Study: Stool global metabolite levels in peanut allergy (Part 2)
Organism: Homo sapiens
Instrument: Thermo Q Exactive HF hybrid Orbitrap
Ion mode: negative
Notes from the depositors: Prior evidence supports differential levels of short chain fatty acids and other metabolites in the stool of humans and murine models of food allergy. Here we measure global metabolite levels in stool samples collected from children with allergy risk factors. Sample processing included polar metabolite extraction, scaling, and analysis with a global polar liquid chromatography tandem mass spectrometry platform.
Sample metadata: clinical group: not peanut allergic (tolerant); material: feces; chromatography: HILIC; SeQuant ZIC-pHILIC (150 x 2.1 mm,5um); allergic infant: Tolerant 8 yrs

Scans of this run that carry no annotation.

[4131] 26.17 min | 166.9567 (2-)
55.0970 = 165; 56.9948 = 1323; 58.9369 = 164; 59.9839 = 925; 60.1961 = 159; 60.9921 = 2095; 70.2846 = 148; 70.6948 = 181; 71.7273 = 191; 71.9556 = 174; 74.7721 = 177; 75.0200 = 182; 77.9325 = 139; 79.9560 = 263; 86.3626 = 193; 89.8101 = 176; 90.1420 = 196; 91.3033 = 161; 96.2289 = 143; 107.8798 = 211; 107.9303 = 151; 121.7833 = 213; 122.9668 = 9999; 132.8678 = 220; 138.4104 = 163; 140.9774 = 2362; 154.9781 = 198; 164.8604 = 170; 166.9570 = 3845; 184.9679 = 1146

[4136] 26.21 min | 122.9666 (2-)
51.2740 = 1704; 56.9945 = 9726; 59.9840 = 9999; 68.7672 = 2541; 71.6974 = 2026; 71.7019 = 1620; 74.7492 = 1800; 74.8169 = 2099; 74.8326 = 2077; 74.8366 = 2380; 74.8485 = 2030; 74.8785 = 1880; 78.0773 = 1637; 78.2034 = 1758; 78.2448 = 2210; 81.6686 = 2178; 81.8083 = 2073; 107.8796 = 1783; 114.6866 = 1831; 132.9065 = 3801

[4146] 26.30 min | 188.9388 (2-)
56.9947 = 2624; 57.8460 = 68; 59.9842 = 2492; 64.4149 = 84; 74.9338 = 82; 75.0867 = 90; 78.3057 = 72; 90.9101 = 69; 103.9555 = 69; 107.8786 = 83; 132.9411 = 80; 155.0579 = 137; 159.0712 = 86; 162.9595 = 352; 183.2018 = 94; 184.4849 = 72; 188.9391 = 9999; 206.9496 = 1794

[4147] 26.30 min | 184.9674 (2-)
56.9947 = 2193; 58.9335 = 110; 59.9841 = 156; 60.9921 = 2539; 62.2873 = 109; 64.4112 = 126; 66.2186 = 102; 68.8123 = 111; 68.8166 = 112; 68.8206 = 152; 74.2427 = 113; 74.8428 = 154; 74.8809 = 154; 74.9174 = 122; 74.9529 = 121; 74.9580 = 118; 77.9226 = 116; 77.9387 = 124; 78.1987 = 106; 78.2039 = 145; 78.2297 = 126; 81.8819 = 151; 86.0582 = 124; 90.9703 = 231; 94.2314 = 128; 96.9871 = 720; 122.9667 = 9999; 132.8476 = 215; 133.0646 = 101; 136.8843 = 102; 138.5571 = 124; 140.9775 = 2278; 154.9574 = 181; 166.9568 = 3877; 183.0787 = 180; 184.9676 = 1183

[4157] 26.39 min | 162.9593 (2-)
56.9947 = 9999; 59.9840 = 226; 60.9919 = 259; 66.1556 = 180; 66.4256 = 176; 68.5527 = 166; 68.8063 = 229; 70.6933 = 276; 71.6080 = 196; 74.7343 = 290; 77.9398 = 266; 78.2123 = 216; 78.4528 = 168; 86.3604 = 254; 98.8530 = 210; 100.8107 = 229; 107.8776 = 263; 122.9668 = 7914; 132.8953 = 294; 138.5536 = 186; 138.5642 = 209; 140.9773 = 1893; 146.4831 = 200; 154.9999 = 222; 155.0128 = 272; 162.9598 = 3564; 166.9569 = 3178; 183.1423 = 230; 184.9666 = 780

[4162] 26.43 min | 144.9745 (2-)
56.9947 = 9999; 56.9974 = 1390; 58.9336 = 1063; 59.8327 = 1117; 60.9920 = 1293; 64.4127 = 887; 65.7576 = 846; 67.0377 = 915; 68.4360 = 1075; 70.6939 = 1000; 71.4250 = 1149; 71.4773 = 1054; 73.8988 = 978; 74.5159 = 1063; 74.5600 = 1069; 74.5649 = 1337; 74.6161 = 1537; 74.7601 = 1163; 77.8652 = 892; 77.8875 = 1774; 77.9399 = 1633; 77.9604 = 856; 78.0134 = 1236; 79.3368 = 798; 81.4944 = 1618; 81.6312 = 1147; 94.4845 = 981; 96.2231 = 1261; 100.9851 = 1498; 107.8769 = 1271; 116.2215 = 1005; 121.7836 = 1095; 132.8267 = 1384; 138.4394 = 1060; 154.9276 = 1462

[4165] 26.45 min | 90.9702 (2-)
59.0126 = 186; 59.9662 = 923; 74.9898 = 9999; 75.9613 = 462; 90.9704 = 1417; 93.0004 = 6987

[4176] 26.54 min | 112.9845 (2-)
50.6217 = 104; 54.1296 = 128; 60.4652 = 111; 68.6467 = 130; 68.6860 = 169; 68.7270 = 138; 68.7656 = 150; 68.9947 = 9999; 70.7010 = 124; 70.9903 = 116; 71.3335 = 123; 71.6387 = 145; 71.6430 = 154; 71.6826 = 164; 74.7415 = 165; 74.7905 = 172; 74.8330 = 214; 74.8513 = 203; 74.9528 = 151; 75.2674 = 124; 77.9347 = 159; 77.9483 = 169; 78.2152 = 119; 81.8933 = 122; 86.3695 = 167; 95.9172 = 142; 100.8283 = 151; 112.9843 = 541; 132.9193 = 124

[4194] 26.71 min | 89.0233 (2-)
68.6234 = 71; 71.0127 = 143; 74.6279 = 77; 74.7387 = 68; 77.8782 = 76; 77.9390 = 82; 78.0092 = 58; 81.6408 = 90; 86.3593 = 83; 87.0074 = 117; 87.2112 = 60; 89.0234 = 9999; 96.2217 = 69; 107.8751 = 85

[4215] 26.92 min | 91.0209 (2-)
59.0125 = 290; 59.9662 = 1037; 74.9898 = 9999; 75.9613 = 472; 91.0212 = 1661; 93.0004 = 7509

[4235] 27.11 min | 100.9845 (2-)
50.6356 = 157; 56.9947 = 9999; 59.0162 = 181; 60.9921 = 6083; 65.8580 = 182; 68.6338 = 239; 74.7304 = 262; 77.8724 = 224; 77.8776 = 194; 77.9446 = 218; 78.0878 = 204; 78.0929 = 183; 89.6197 = 232; 93.8829 = 181; 94.1559 = 164; 96.2256 = 305; 97.8815 = 174; 107.8821 = 308

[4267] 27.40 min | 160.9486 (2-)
60.9920 = 9999; 72.9687 = 4516; 77.9418 = 163; 81.0167 = 111; 96.2252 = 103; 107.8757 = 120; 116.9587 = 2147; 120.9719 = 308; 160.9484 = 173

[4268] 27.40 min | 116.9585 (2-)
60.9920 = 9999; 68.6025 = 315; 70.6941 = 402; 71.0488 = 393; 72.9687 = 3537; 73.0280 = 640; 74.5682 = 315; 74.6443 = 337; 74.6626 = 277; 74.8233 = 261; 74.8285 = 313; 77.9200 = 301; 77.9412 = 459; 78.0004 = 329; 85.2858 = 262; 85.6499 = 259; 86.3575 = 392; 96.2204 = 377; 98.7069 = 309; 100.7077 = 321; 107.8762 = 351; 132.7562 = 351; 132.7677 = 355

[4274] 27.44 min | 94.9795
58.9707 = 189; 76.9690 = 9999; 94.9797 = 4130

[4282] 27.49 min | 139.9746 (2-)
52.6718 = 4936; 56.1778 = 4787; 56.8525 = 4951; 63.5210 = 5912; 65.4176 = 4902; 66.1773 = 5278; 68.6908 = 6161; 68.7164 = 5956; 68.7386 = 6078; 71.6027 = 5580; 71.6694 = 6689; 71.6936 = 8725; 74.7506 = 5200; 74.8174 = 5766; 74.8475 = 8715; 77.8533 = 5239; 77.8985 = 5522; 77.9375 = 7328; 77.9553 = 4797; 78.0722 = 5141; 78.1560 = 5395; 81.7099 = 6728; 81.8036 = 7504; 85.5904 = 6523; 86.3564 = 5912; 89.7112 = 5654; 94.1429 = 5991; 94.1490 = 5195; 94.2137 = 5605; 100.7781 = 6157; 107.8727 = 6860; 121.7762 = 6225; 132.8410 = 6825; 132.8510 = 7138; 154.9480 = 9999

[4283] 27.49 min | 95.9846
58.9321 = 647; 65.9096 = 651; 74.8885 = 669; 77.9385 = 793; 77.9685 = 9999

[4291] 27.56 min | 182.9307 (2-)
52.7672 = 216; 56.9948 = 2035; 58.8455 = 177; 59.9839 = 1015; 60.9921 = 5766; 62.5470 = 201; 62.6077 = 209; 71.6751 = 229; 75.0331 = 341; 75.0399 = 226; 77.9349 = 219; 77.9418 = 229; 80.7724 = 214; 96.2143 = 275; 107.8656 = 291; 111.6700 = 255; 116.3410 = 208; 121.7706 = 330; 132.9136 = 249; 138.2367 = 208; 138.9408 = 9999; 155.0210 = 400; 156.9507 = 1438; 182.9311 = 4646; 200.9415 = 864

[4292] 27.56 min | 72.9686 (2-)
54.4075 = 7025; 58.9334 = 8171; 63.2444 = 8327; 65.8459 = 6617; 66.2560 = 6950; 68.6695 = 8382; 74.5112 = 7324; 74.7360 = 8403; 77.9110 = 7712; 77.9225 = 9182; 77.9385 = 9999; 78.5273 = 6482; 81.5886 = 8820; 81.6463 = 7160; 81.6874 = 7522

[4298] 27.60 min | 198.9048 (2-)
59.9842 = 469; 60.9920 = 9999; 72.9687 = 422; 107.8706 = 105; 133.0306 = 101; 154.9148 = 5141; 172.9257 = 686; 198.9052 = 2248; 216.9155 = 140

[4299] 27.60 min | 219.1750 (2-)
54.1197 = 62; 55.2877 = 53; 64.4061 = 57; 73.7723 = 74; 77.1962 = 62; 77.9301 = 59; 80.7469 = 64; 80.7559 = 75; 88.5558 = 55; 121.7691 = 63; 132.9145 = 52; 133.0655 = 72; 146.9795 = 57; 203.1423 = 59; 219.1755 = 9999

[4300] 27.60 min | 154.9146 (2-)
59.9843 = 7006; 64.4100 = 907; 68.8284 = 917; 72.9686 = 9999; 73.9999 = 955; 77.2139 = 1306; 77.2419 = 898; 77.2937 = 1086; 77.3245 = 1165; 77.9364 = 1542; 80.5274 = 1182; 80.7552 = 1019; 80.8831 = 1082; 84.5609 = 1476; 86.3591 = 1036; 97.8647 = 1076; 131.0489 = 948; 132.8631 = 1111; 148.3969 = 1080; 154.9144 = 1132; 159.0582 = 1504; 159.2378 = 928; 165.8997 = 883

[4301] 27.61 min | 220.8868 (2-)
56.9947 = 2563; 59.9842 = 2470; 60.9919 = 79; 70.6921 = 59; 72.9687 = 964; 74.4440 = 63; 76.1500 = 51; 77.4788 = 53; 77.9368 = 73; 77.9411 = 59; 78.3580 = 51; 89.5864 = 66; 94.2088 = 54; 113.0743 = 51; 121.7756 = 55; 132.6281 = 100; 154.6962 = 85; 159.0619 = 62; 171.9935 = 52; 219.2474 = 66; 220.8872 = 9999

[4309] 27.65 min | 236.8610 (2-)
59.9842 = 2469; 60.9921 = 541; 72.9687 = 3872; 98.9488 = 76; 116.9589 = 86; 130.9379 = 212; 236.8615 = 9999; 254.8727 = 116

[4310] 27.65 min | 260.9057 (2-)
54.1668 = 173; 56.9946 = 325; 59.9841 = 347; 60.9921 = 9999; 65.7908 = 137; 72.9687 = 3525; 74.1052 = 183; 74.1802 = 178; 77.6838 = 179; 80.8911 = 207; 80.9962 = 275; 84.8052 = 212; 86.3589 = 180; 94.8512 = 173; 107.8697 = 291; 116.9587 = 9579; 121.7768 = 269; 139.0905 = 169; 154.9149 = 5898; 160.9487 = 3715; 163.5171 = 176; 172.9253 = 738; 182.2497 = 174; 184.4576 = 172; 198.9052 = 4660; 204.9132 = 2793; 215.2915 = 191; 216.9152 = 337; 260.9042 = 312

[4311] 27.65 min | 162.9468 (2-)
58.9256 = 107; 60.9921 = 9999; 61.9871 = 953; 62.9965 = 770; 65.0475 = 101; 65.8083 = 124; 72.9687 = 807; 74.7920 = 106; 74.9668 = 4196; 77.8964 = 102; 78.0250 = 106; 78.1861 = 102; 81.6328 = 113; 96.2072 = 105; 107.8627 = 128; 116.9579 = 142; 118.9566 = 2154; 132.7424 = 171; 154.8279 = 185; 162.9471 = 153; 182.9170 = 127; 182.9339 = 107

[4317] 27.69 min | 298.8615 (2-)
59.9843 = 986; 60.9921 = 516; 72.9687 = 1184; 236.8614 = 9999

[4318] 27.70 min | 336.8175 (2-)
59.9843 = 1243; 60.9918 = 227; 72.9687 = 1549; 154.7663 = 113; 172.9167 = 1221; 236.8615 = 9999; 254.8717 = 128; 292.8282 = 2337; 336.8154 = 1957; 354.8192 = 244

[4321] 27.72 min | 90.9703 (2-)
59.0125 = 199; 59.9662 = 1137; 74.9898 = 9999; 75.9612 = 459; 90.9703 = 1160; 93.0004 = 7446

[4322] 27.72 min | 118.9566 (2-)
50.1247 = 337; 50.3862 = 313; 54.5742 = 363; 58.9320 = 359; 60.9920 = 9999; 62.9962 = 463; 66.0593 = 293; 68.6596 = 321; 68.7663 = 386; 71.3671 = 299; 71.6783 = 570; 71.6824 = 380; 71.7086 = 423; 74.5540 = 373; 74.8125 = 377; 74.8286 = 410; 74.8609 = 560; 74.9347 = 407; 74.9668 = 2746; 77.9363 = 514; 78.1954 = 443; 96.2201 = 413; 107.8707 = 407; 132.8460 = 568

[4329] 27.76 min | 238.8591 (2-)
59.9842 = 2289; 60.9921 = 547; 72.9687 = 2563; 74.9668 = 1330; 77.9419 = 62; 81.7275 = 53; 90.9698 = 55; 116.9580 = 83; 130.9382 = 85; 132.9368 = 67; 154.9955 = 71; 156.9414 = 215; 172.9164 = 73; 183.1223 = 55; 220.8871 = 280; 236.8615 = 66; 238.8598 = 9999; 256.8705 = 73

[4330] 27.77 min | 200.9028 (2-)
52.3603 = 158; 56.9945 = 793; 59.2929 = 138; 59.9841 = 662; 60.9920 = 9999; 62.9961 = 289; 65.6357 = 148; 68.2377 = 143; 71.6809 = 138; 72.9685 = 259; 74.9103 = 178; 74.9509 = 148; 74.9669 = 162; 77.9429 = 243; 89.0727 = 155; 90.0775 = 149; 90.9701 = 335; 96.2284 = 163; 103.2588 = 171; 109.8822 = 139; 116.0712 = 188; 132.8036 = 342; 138.5662 = 165; 138.9408 = 3801; 154.8936 = 201; 154.9055 = 177; 156.9126 = 3708; 156.9509 = 309; 174.9232 = 684; 182.9313 = 1754; 183.0011 = 241; 200.9029 = 1300

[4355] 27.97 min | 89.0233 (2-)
51.5511 = 66; 53.4931 = 59; 54.1305 = 86; 58.9421 = 54; 64.4199 = 80; 68.5432 = 72; 68.5481 = 83; 68.5528 = 89; 68.6344 = 76; 71.0126 = 334; 71.5370 = 74; 74.5329 = 71; 74.6440 = 73; 74.7105 = 106; 77.9485 = 116; 81.6715 = 71; 87.0074 = 85; 89.0234 = 9999

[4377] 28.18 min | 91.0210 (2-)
59.0125 = 249; 59.9662 = 1161; 74.9897 = 9999; 75.9612 = 526; 91.0211 = 1666; 93.0004 = 7231

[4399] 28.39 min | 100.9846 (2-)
56.9947 = 9999; 58.5740 = 231; 58.9400 = 392; 59.4932 = 242; 60.9920 = 5414; 66.9647 = 277; 68.4731 = 274; 71.4331 = 284; 74.5776 = 305; 77.8782 = 280; 77.9510 = 328; 81.6011 = 362; 86.3688 = 359; 107.8854 = 359; 119.7539 = 325

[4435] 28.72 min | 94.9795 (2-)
58.9709 = 320; 76.9691 = 9999; 94.9797 = 4128

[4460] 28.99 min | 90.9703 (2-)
59.0128 = 232; 59.9662 = 1178; 74.9898 = 9999; 75.9612 = 413; 90.9704 = 2373; 93.0004 = 7343

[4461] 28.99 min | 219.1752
77.9427 = 72; 182.7914 = 65; 219.1756 = 9999

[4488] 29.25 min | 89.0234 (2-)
55.2125 = 55; 58.9341 = 87; 59.0127 = 59; 60.6461 = 87; 65.5872 = 59; 65.6097 = 57; 65.6839 = 71; 65.6971 = 62; 65.7011 = 72; 68.4505 = 79; 68.4686 = 83; 71.0126 = 281; 71.3906 = 63; 71.3950 = 89; 71.4149 = 78; 71.4212 = 64; 74.4448 = 74; 74.5248 = 83; 74.5296 = 93; 74.5622 = 76; 77.8798 = 55; 77.8850 = 64; 77.9262 = 65; 85.2968 = 73; 85.3222 = 71; 87.0074 = 238; 89.0234 = 9999; 98.5702 = 59; 99.0362 = 57

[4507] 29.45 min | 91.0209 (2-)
59.0125 = 237; 59.9662 = 1208; 74.9897 = 9999; 75.9612 = 571; 91.0211 = 1774; 93.0004 = 7070

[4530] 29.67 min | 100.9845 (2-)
54.1230 = 257; 56.9947 = 9999; 60.9920 = 6074; 71.5282 = 270; 74.6250 = 313; 74.6744 = 311; 77.9326 = 545; 77.9385 = 304; 115.6356 = 298

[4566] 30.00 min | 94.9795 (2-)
58.9706 = 300; 76.9690 = 9999; 94.9797 = 4135
